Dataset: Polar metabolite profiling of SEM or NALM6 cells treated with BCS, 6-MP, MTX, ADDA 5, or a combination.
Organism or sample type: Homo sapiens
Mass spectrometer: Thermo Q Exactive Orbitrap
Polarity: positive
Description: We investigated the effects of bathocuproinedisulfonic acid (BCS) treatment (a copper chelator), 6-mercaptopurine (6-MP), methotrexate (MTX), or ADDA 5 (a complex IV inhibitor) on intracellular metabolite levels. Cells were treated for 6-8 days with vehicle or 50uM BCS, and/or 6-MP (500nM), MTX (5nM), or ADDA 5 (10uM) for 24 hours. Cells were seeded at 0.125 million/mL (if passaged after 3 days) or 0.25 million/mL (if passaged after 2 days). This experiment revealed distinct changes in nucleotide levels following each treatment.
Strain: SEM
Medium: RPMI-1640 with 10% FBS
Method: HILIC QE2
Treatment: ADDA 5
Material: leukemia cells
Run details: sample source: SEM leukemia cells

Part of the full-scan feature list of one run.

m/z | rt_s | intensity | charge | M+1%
187.024 | 604 | 1.8e5 | - | -
362.032 | 604 | 1.6e5 | - | -
682.127 | 604 | 1.5e5 | - | -
194.066 | 604 | 1.5e5 | - | -
216.087 | 605 | 1.4e6 | - | -
397.070 | 605 | 1.1e6 | 1 | 19
321.045 | 605 | 7.1e5 | - | -
256.093 | 605 | 6.3e5 | - | -
489.114 | 605 | 5.3e5 | - | -
214.119 | 605 | 3.3e5 | - | -
279.082 | 605 | 2.8e5 | - | -
124.039 | 605 | 2.7e5 | - | -
72.044 | 605 | 2.6e5 | - | -
150.055 | 605 | 2.5e5 | - | -
243.061 | 605 | 1.8e5 | - | -
307.113 | 605 | 1.6e5 | - | -
103.058 | 605 | 1.6e5 | - | -
499.063 | 607 | 9.5e5 | 1 | 19
158.154 | 607 | 5.9e5 | - | -
953.153 | 607 | 5.2e5 | 1 | 52
547.153 | 607 | 5.2e5 | - | -
280.102 | 607 | 3.4e5 | - | -
238.082 | 607 | 2.6e5 | - | -
170.097 | 607 | 2.2e5 | - | -
186.096 | 607 | 1.8e5 | - | -
287.159 | 607 | 1.8e5 | - | -
322.124 | 607 | 1.6e5 | - | -
277.150 | 608 | 4.1e5 | - | -
416.083 | 608 | 2.9e5 | - | -
176.082 | 608 | 2.3e5 | - | -
184.099 | 608 | 2.2e5 | - | -
88.022 | 608 | 1.7e5 | - | -
270.103 | 608 | 1.6e5 | - | -
321.054 | 609 | 4.4e5 | - | -
391.134 | 609 | 3.9e5 | - | -
494.125 | 609 | 1.5e5 | - | -
245.113 | 611 | 1.0e6 | - | -
215.103 | 611 | 8.6e5 | - | -
205.082 | 611 | 8.4e5 | - | -
273.119 | 611 | 6.5e5 | - | -
289.237 | 611 | 5.8e5 | - | -
302.087 | 611 | 5.7e5 | - | -
404.130 | 611 | 3.0e5 | - | -
338.091 | 611 | 2.0e5 | - | -
172.141 | 611 | 1.9e5 | - | -
491.033 | 611 | 1.6e5 | - | -
450.019 | 612 | 2.8e5 | - | -
305.098 | 614 | 7.3e5 | - | -
166.083 | 614 | 4.8e5 | - | -
166.085 | 614 | 3.8e5 | - | -
212.056 | 614 | 3.3e5 | - | -
447.070 | 614 | 3.1e5 | - | -
103.039 | 614 | 2.9e5 | - | -
166.047 | 614 | 2.8e5 | - | -
166.097 | 614 | 2.6e5 | - | -
182.045 | 614 | 1.7e5 | - | -
147.092 | 614 | 1.6e5 | - | -
194.085 | 614 | 1.6e5 | - | -
167.068 | 615 | 1.2e6 | - | -
773.151 | 615 | 8.3e5 | 1 | 27
72.044 | 615 | 7.6e5 | - | -
259.092 | 615 | 5.4e5 | - | -
415.080 | 617 | 1.2e6 | - | -
265.103 | 617 | 9.5e5 | - | -
429.059 | 617 | 7.1e5 | - | -
295.113 | 617 | 6.6e5 | - | -
341.098 | 617 | 6.1e5 | - | -
74.024 | 617 | 5.2e5 | - | -
228.050 | 617 | 3.5e5 | - | -
235.056 | 617 | 2.5e5 | - | -
347.108 | 617 | 2.3e5 | - | -
625.114 | 617 | 2.1e5 | - | -
292.102 | 617 | 2.1e5 | - | -
118.050 | 617 | 2.0e5 | - | -
294.129 | 617 | 2.0e5 | - | -
114.055 | 617 | 1.7e5 | - | -
276.119 | 618 | 8.3e5 | - | -
630.070 | 618 | 6.6e5 | 1 | 22
405.009 | 618 | 4.3e5 | - | -
385.070 | 618 | 3.9e5 | - | -
324.059 | 618 | 3.1e5 | - | -
272.076 | 618 | 2.5e5 | - | -
183.077 | 618 | 2.4e5 | - | -
374.119 | 618 | 2.0e5 | - | -
129.066 | 618 | 1.8e5 | - | -
306.129 | 618 | 1.8e5 | - | -
177.087 | 620 | 1.6e6 | - | -
125.000 | 620 | 1.6e6 | - | -
138.055 | 620 | 1.4e6 | - | -
104.071 | 620 | 4.9e5 | - | -
615.153 | 620 | 4.0e5 | - | -
166.057 | 620 | 3.0e5 | - | -
487.140 | 620 | 2.6e5 | - | -
166.088 | 620 | 2.3e5 | - | -
652.053 | 620 | 2.0e5 | - | -
350.108 | 620 | 1.8e5 | - | -
85.048 | 620 | 1.7e5 | - | -
399.250 | 620 | 1.5e5 | - | -
189.087 | 620 | 1.5e5 | - | -
351.103 | 621 | 8.4e5 | - | -
128.034 | 621 | 7.6e5 | - | -
431.093 | 621 | 6.9e5 | - | -
757.087 | 621 | 5.3e5 | - | -
287.087 | 621 | 4.1e5 | - | -
185.056 | 621 | 3.7e5 | - | -
359.108 | 621 | 3.2e5 | - | -
384.093 | 621 | 2.8e5 | - | -
229.082 | 621 | 2.5e5 | - | -
244.191 | 621 | 2.5e5 | - | -
175.071 | 621 | 2.5e5 | - | -
426.991 | 621 | 2.4e5 | - | -
380.118 | 621 | 2.2e5 | - | -
143.045 | 621 | 2.1e5 | - | -
342.102 | 621 | 2.0e5 | - | -
258.080 | 621 | 1.9e5 | - | -
214.035 | 621 | 1.8e5 | - | -
417.114 | 621 | 1.8e5 | - | -
167.045 | 621 | 1.7e5 | - | -
437.104 | 621 | 1.6e5 | - | -
303.082 | 623 | 1.0e6 | 1 | 17
356.129 | 623 | 9.1e5 | - | -
203.066 | 623 | 6.5e5 | - | -
463.119 | 623 | 5.5e5 | - | -
254.087 | 623 | 4.8e5 | - | -
323.108 | 623 | 4.8e5 | - | -
259.056 | 623 | 4.1e5 | - | -
129.018 | 623 | 4.0e5 | - | -
215.066 | 623 | 3.8e5 | - | -
309.092 | 623 | 3.5e5 | - | -
119.086 | 623 | 3.3e5 | - | -
360.113 | 623 | 3.0e5 | - | -
423.124 | 623 | 3.0e5 | - | -
238.092 | 623 | 3.0e5 | - | -
146.980 | 623 | 2.4e5 | - | -
86.060 | 623 | 2.3e5 | - | -
360.092 | 623 | 2.3e5 | - | -
533.146 | 623 | 2.2e5 | - | -
88.039 | 623 | 2.1e5 | - | -
311.108 | 623 | 2.0e5 | - | -
513.146 | 623 | 2.0e5 | - | -
410.129 | 623 | 1.9e5 | - | -
329.098 | 623 | 1.9e5 | - | -
663.453 | 623 | 1.9e5 | - | -
327.045 | 623 | 1.8e5 | - | -
279.082 | 623 | 1.7e5 | - | -
197.056 | 623 | 1.7e5 | - | -
226.034 | 623 | 1.6e5 | - | -
285.094 | 623 | 1.6e5 | - | -
294.082 | 624 | 1.5e6 | 1 | 11
451.119 | 624 | 1.2e6 | 1 | 21
386.119 | 624 | 9.5e5 | - | -
449.104 | 624 | 7.4e5 | 1 | 17
301.066 | 624 | 5.7e5 | - | -
248.076 | 624 | 5.6e5 | - | -
112.039 | 624 | 5.5e5 | - | -
131.034 | 624 | 5.1e5 | - | -
344.058 | 624 | 4.1e5 | - | -
209.077 | 624 | 3.0e5 | - | -
188.055 | 624 | 2.8e5 | - | -
153.066 | 624 | 2.6e5 | - | -
197.045 | 624 | 2.5e5 | - | -
345.092 | 624 | 1.9e5 | - | -
361.124 | 624 | 1.8e5 | - | -
420.125 | 624 | 1.7e5 | - | -
233.085 | 624 | 1.6e5 | - | -
144.029 | 624 | 1.6e5 | - | -
338.119 | 625 | 1.1e6 | - | -
224.077 | 625 | 7.3e5 | - | -
239.066 | 625 | 5.4e5 | - | -
433.108 | 625 | 4.4e5 | - | -
233.077 | 625 | 4.4e5 | - | -
365.069 | 625 | 4.4e5 | - | -
274.056 | 625 | 3.8e5 | - | -
429.125 | 625 | 2.6e5 | - | -
290.098 | 625 | 2.6e5 | - | -
228.071 | 625 | 2.4e5 | - | -
215.016 | 625 | 2.3e5 | - | -
387.103 | 625 | 2.3e5 | - | -
240.050 | 625 | 2.1e5 | - | -
245.065 | 625 | 2.0e5 | - | -
415.097 | 625 | 1.9e5 | - | -
176.056 | 625 | 1.9e5 | - | -
126.019 | 625 | 1.9e5 | - | -
157.013 | 625 | 1.8e5 | - | -
299.087 | 625 | 1.6e5 | - | -
478.130 | 625 | 1.5e5 | - | -
233.027 | 627 | 1.8e6 | - | -
402.087 | 627 | 1.4e6 | - | -
258.061 | 627 | 1.1e6 | - | -
173.056 | 627 | 1.1e6 | - | -
368.082 | 627 | 8.7e5 | - | -
213.048 | 627 | 7.2e5 | - | -
384.077 | 627 | 6.3e5 | - | -
155.045 | 627 | 5.5e5 | - | -
156.029 | 627 | 4.9e5 | - | -
268.102 | 627 | 4.8e5 | - | -
365.118 | 627 | 4.5e5 | - | -
146.045 | 627 | 4.4e5 | - | -
305.050 | 627 | 3.4e5 | - | -
202.071 | 627 | 3.0e5 | - | -
178.071 | 627 | 2.7e5 | - | -
217.082 | 627 | 2.6e5 | - | -
452.103 | 627 | 2.6e5 | - | -
159.113 | 627 | 2.4e5 | - | -
74.060 | 627 | 2.3e5 | - | -
216.051 | 627 | 2.2e5 | - | -
215.055 | 627 | 2.2e5 | - | -
187.071 | 627 | 2.0e5 | - | -
132.029 | 627 | 2.0e5 | - | -
249.072 | 627 | 1.9e5 | - | -
422.140 | 627 | 1.9e5 | - | -
432.124 | 627 | 1.7e5 | - | -
380.168 | 627 | 1.7e5 | - | -
413.082 | 627 | 1.6e5 | - | -
397.108 | 627 | 1.6e5 | - | -
311.051 | 627 | 1.6e5 | - | -
302.050 | 627 | 1.5e5 | - | -
351.043 | 628 | 1.3e6 | - | -
266.087 | 628 | 1.2e6 | - | -
285.071 | 628 | 1.1e6 | 1 | 16
276.071 | 628 | 1.1e6 | - | -
324.092 | 628 | 1.0e6 | - | -
236.124 | 628 | 9.4e5 | - | -
164.056 | 628 | 8.3e5 | - | -
354.103 | 628 | 6.1e5 | - | -
234.061 | 628 | 4.8e5 | - | -
195.077 | 628 | 3.9e5 | - | -
235.093 | 628 | 3.9e5 | - | -
310.124 | 628 | 3.6e5 | - | -
408.113 | 628 | 3.3e5 | - | -
140.034 | 628 | 3.0e5 | - | -
279.090 | 628 | 2.7e5 | - | -
379.097 | 628 | 2.7e5 | - | -
335.108 | 628 | 2.6e5 | - | -
426.124 | 628 | 2.6e5 | - | -
200.056 | 628 | 2.6e5 | - | -
223.092 | 628 | 2.3e5 | - | -
419.093 | 628 | 2.3e5 | - | -
367.038 | 628 | 2.2e5 | - | -
373.087 | 628 | 2.1e5 | - | -
267.061 | 628 | 2.1e5 | - | -
393.113 | 628 | 2.0e5 | - | -
268.045 | 628 | 1.9e5 | - | -
428.083 | 628 | 1.8e5 | - | -
284.097 | 628 | 1.8e5 | - | -
396.113 | 628 | 1.7e5 | - | -
388.087 | 628 | 1.6e5 | - | -
281.098 | 628 | 1.6e5 | - | -
496.093 | 628 | 1.5e5 | - | -
375.150 | 628 | 1.5e5 | - | -
283.056 | 628 | 1.5e5 | - | -
244.045 | 630 | 1.7e6 | 1 | 12
390.064 | 630 | 1.4e6 | 1 | 16
248.124 | 630 | 1.3e6 | - | -
206.066 | 630 | 8.7e5 | - | -
290.087 | 630 | 5.3e5 | - | -
160.061 | 630 | 4.3e5 | - | -
286.055 | 630 | 3.7e5 | - | -
307.077 | 630 | 3.3e5 | - | -
247.056 | 630 | 3.2e5 | - | -
403.098 | 630 | 3.1e5 | - | -
449.090 | 630 | 2.8e5 | - | -
192.087 | 630 | 2.8e5 | - | -
314.050 | 630 | 2.6e5 | - | -
409.108 | 630 | 2.4e5 | - | -
330.093 | 630 | 2.3e5 | - | -
406.097 | 630 | 2.1e5 | - | -
282.082 | 630 | 2.0e5 | - | -
193.082 | 630 | 2.0e5 | - | -
255.061 | 630 | 1.9e5 | - | -
378.103 | 630 | 1.9e5 | - | -
201.087 | 630 | 1.8e5 | - | -
323.060 | 630 | 1.7e5 | - | -
350.119 | 631 | 8.5e5 | - | -
273.071 | 631 | 6.8e5 | - | -
158.045 | 631 | 5.9e5 | - | -
415.119 | 631 | 4.3e5 | - | -
177.066 | 631 | 3.6e5 | - | -
364.087 | 631 | 3.0e5 | - | -
142.050 | 631 | 2.9e5 | - | -
182.045 | 631 | 2.8e5 | - | -
277.066 | 631 | 2.5e5 | - | -
460.120 | 631 | 2.3e5 | - | -
446.105 | 631 | 2.3e5 | - | -
317.097 | 631 | 2.1e5 | - | -
234.108 | 631 | 1.8e5 | - | -
352.076 | 631 | 1.5e5 | - | -
367.098 | 633 | 9.9e5 | - | -
168.029 | 633 | 9.8e5 | - | -
607.101 | 633 | 2.1e5 | - | -
272.088 | 633 | 1.7e5 | - | -
571.125 | 633 | 1.7e5 | - | -
210.040 | 633 | 1.5e5 | - | -
226.056 | 634 | 7.8e5 | - | -
218.077 | 634 | 4.1e5 | - | -
141.018 | 634 | 3.9e5 | - | -
186.040 | 634 | 3.6e5 | - | -
262.103 | 634 | 3.2e5 | - | -
358.098 | 634 | 2.9e5 | - | -
317.061 | 634 | 2.2e5 | - | -
335.097 | 634 | 2.2e5 | - | -
381.113 | 634 | 1.8e5 | - | -
113.023 | 634 | 1.8e5 | - | -
184.067 | 636 | 5.6e5 | - | -
171.040 | 636 | 3.8e5 | - | -
560.136 | 636 | 2.5e5 | - | -
439.020 | 636 | 2.2e5 | - | -
355.097 | 636 | 2.0e5 | - | -
200.067 | 636 | 1.8e5 | - | -
288.071 | 637 | 6.3e5 | - | -
209.003 | 637 | 2.0e5 | - | -
154.098 | 640 | 4.6e5 | - | -
246.061 | 640 | 4.0e5 | - | -
201.051 | 640 | 3.1e5 | - | -
353.107 | 640 | 2.4e5 | - | -
345.056 | 642 | 3.7e5 | - | -
347.060 | 642 | 2.1e5 | - | -
395.092 | 642 | 1.8e5 | - | -
414.077 | 642 | 1.7e5 | - | -
248.087 | 642 | 1.6e5 | - | -
371.129 | 643 | 1.2e6 | 1 | 18
332.108 | 643 | 3.9e5 | - | -
529.142 | 643 | 2.3e5 | - | -
375.090 | 643 | 1.9e5 | - | -
335.073 | 645 | 7.7e5 | - | -
290.146 | 645 | 1.7e5 | - | -
184.085 | 645 | 1.7e5 | - | -
216.087 | 646 | 1.6e6 | - | -
402.087 | 646 | 8.6e5 | - | -
277.103 | 646 | 7.9e5 | - | -
164.103 | 646 | 7.8e5 | - | -
251.087 | 646 | 5.9e5 | - | -
230.114 | 646 | 4.9e5 | - | -
289.055 | 646 | 3.5e5 | - | -
390.103 | 646 | 3.4e5 | - | -
383.092 | 646 | 3.2e5 | - | -
172.024 | 646 | 2.5e5 | - | -
599.996 | 646 | 2.0e5 | - | -
294.129 | 646 | 1.9e5 | - | -
475.095 | 648 | 2.1e5 | - | -
342.043 | 648 | 1.7e5 | - | -
262.050 | 649 | 1.6e6 | - | -
264.071 | 649 | 6.8e5 | - | -
112.087 | 649 | 4.1e5 | - | -
626.119 | 649 | 3.1e5 | - | -
598.000 | 651 | 1.4e6 | 1 | 27
319.077 | 651 | 1.3e6 | 1 | 11
295.077 | 651 | 7.1e5 | - | -
230.027 | 651 | 5.3e5 | - | -
306.082 | 651 | 5.1e5 | - | -
474.099 | 651 | 3.1e5 | - | -
394.097 | 651 | 2.4e5 | - | -
223.075 | 651 | 1.9e5 | - | -
466.132 | 651 | 1.7e5 | - | -
459.088 | 651 | 1.6e5 | - | -
364.098 | 652 | 1.3e6 | - | -
280.066 | 652 | 3.9e5 | - | -
360.055 | 652 | 3.1e5 | - | -
402.114 | 652 | 1.9e5 | - | -
351.043 | 652 | 1.5e5 | - | -
481.130 | 652 | 1.5e5 | - | -
430.109 | 654 | 1.5e6 | 1 | 20
531.157 | 654 | 1.3e6 | 1 | 28
289.066 | 654 | 3.7e5 | - | -
447.136 | 654 | 2.6e5 | - | -
337.135 | 654 | 2.0e5 | - | -
716.122 | 654 | 1.8e5 | - | -
311.050 | 654 | 1.8e5 | - | -
104.107 | 654 | 1.7e5 | - | -
329.061 | 655 | 1.7e6 | - | -
385.027 | 655 | 3.1e5 | - | -
346.076 | 655 | 2.4e5 | - | -
325.064 | 655 | 1.8e5 | - | -
489.085 | 657 | 1.5e6 | 1 | 20
376.135 | 657 | 4.2e5 | - | -
449.090 | 658 | 2.2e5 | - | -
485.133 | 658 | 1.9e5 | - | -
362.069 | 659 | 6.3e5 | - | -
280.114 | 659 | 1.6e5 | - | -
216.087 | 661 | 1.7e6 | - | -
277.103 | 661 | 1.4e6 | - | -
273.037 | 661 | 3.2e5 | - | -
143.082 | 661 | 1.5e5 | - | -
484.130 | 662 | 8.0e5 | - | -
467.101 | 662 | 2.9e5 | - | -
164.128 | 662 | 2.9e5 | - | -
261.072 | 664 | 1.6e6 | 1 | 10
377.082 | 664 | 1.5e6 | 1 | 13
136.062 | 664 | 1.1e6 | - | -
318.093 | 664 | 9.7e5 | - | -
389.080 | 664 | 7.2e5 | - | -
318.081 | 664 | 3.9e5 | - | -
437.091 | 664 | 3.9e5 | - | -
476.115 | 664 | 2.5e5 | - | -
363.103 | 664 | 2.1e5 | - | -
385.087 | 664 | 1.8e5 | - | -
274.056 | 665 | 6.8e5 | - | -
236.076 | 665 | 6.6e5 | - | -
363.055 | 665 | 4.8e5 | - | -
412.098 | 665 | 4.2e5 | - | -
